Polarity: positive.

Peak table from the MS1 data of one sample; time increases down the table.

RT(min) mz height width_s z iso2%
18.59 156.971 1.1e1 4 - -
18.59 131.934 1.1e1 4 - -
18.64 139.963 3.4e1 7 - -
18.65 128.952 4.4e1 16 - -
18.65 111.973 1.6e1 3 - -
18.68 139.026 1.2e1 3 - -
18.70 100.934 2.4e1 10 - -
18.70 143.959 4.8e1 25 - -
18.70 159.967 2.5e1 4 - -
18.71 201.002 1.1e1 4 - -
18.72 159.971 2.6e1 4 - -
18.73 262.858 1.4e1 7 - -
18.74 408.786 2.1e1 3 - -
18.74 140.991 9.6e0 4 - -
18.75 111.968 1.3e1 7 - -
18.76 154.964 1.2e1 7 - -
18.76 111.974 1.1e1 4 - -
18.76 195.914 1.1e1 3 - -
18.76 102.090 2.0e1 9 - -
18.77 146.939 2.8e1 6 - -
18.78 142.962 3.2e1 15 - -
18.78 144.956 1.3e1 4 - -
18.81 139.965 3.2e1 9 - -
18.84 117.933 5.5e1 4 - -
18.84 111.967 1.0e1 5 - -
18.86 146.940 3.2e1 6 - -
18.86 140.997 1.3e1 4 - -
18.87 258.883 3.1e1 4 - -
18.87 107.952 2.8e1 14 - -
18.88 155.004 2.5e1 11 - -
18.89 408.779 1.8e1 5 - -
18.89 303.886 1.0e1 5 - -
18.90 130.968 3.3e1 10 - -
18.90 241.886 1.8e1 9 - -
18.91 201.007 1.0e1 4 - -
18.92 186.960 2.3e1 5 - -
18.94 135.948 4.1e1 4 - -
18.94 116.949 1.2e1 4 - -
18.96 146.936 2.7e1 6 - -
18.97 128.949 3.8e1 17 - -
18.97 186.955 2.3e1 6 - -
18.97 102.089 2.0e1 9 - -
18.97 241.881 1.8e1 7 - -
18.97 235.868 1.2e1 10 - -
19.03 100.936 1.7e1 7 - -
19.08 163.941 1.9e1 4 - -
19.08 154.964 1.0e1 6 - -
19.09 116.948 1.1e1 5 - -
19.10 139.967 3.0e1 10 - -
19.10 142.958 2.0e1 9 - -
19.11 160.989 1.1e1 8 - -
19.12 263.870 1.6e1 7 - -
19.13 102.090 1.8e1 5 - -
19.14 107.947 1.6e1 6 - -
19.14 453.773 1.6e1 5 - -
19.16 130.964 2.6e1 4 - -
19.18 182.968 1.6e1 7 - -
19.20 100.933 2.2e1 9 - -
19.20 246.862 1.4e1 3 - -
19.21 158.962 5.2e1 5 - -
19.21 146.942 2.7e1 4 - -
19.22 258.885 2.3e1 6 - -
19.24 145.932 5.8e1 17 - -
19.24 128.951 4.1e1 8 - -
19.24 107.952 3.0e1 19 - -
19.24 160.980 9.3e0 7 - -
19.25 186.955 2.2e1 7 - -
19.25 262.855 1.0e1 3 - -
19.26 114.967 1.1e1 3 - -
19.28 163.943 2.8e1 7 - -
19.30 142.965 2.1e1 10 - -
19.31 135.945 5.2e1 41 - -
19.31 100.932 2.0e1 6 - -
19.31 263.865 1.4e1 4 - -
19.33 130.966 3.5e1 9 - -
19.37 145.931 5.1e1 4 - -
19.40 128.955 2.7e1 3 - -
19.40 201.008 9.1e0 3 - -
19.42 143.961 3.4e1 4 - -
19.46 128.948 2.9e1 3 - -
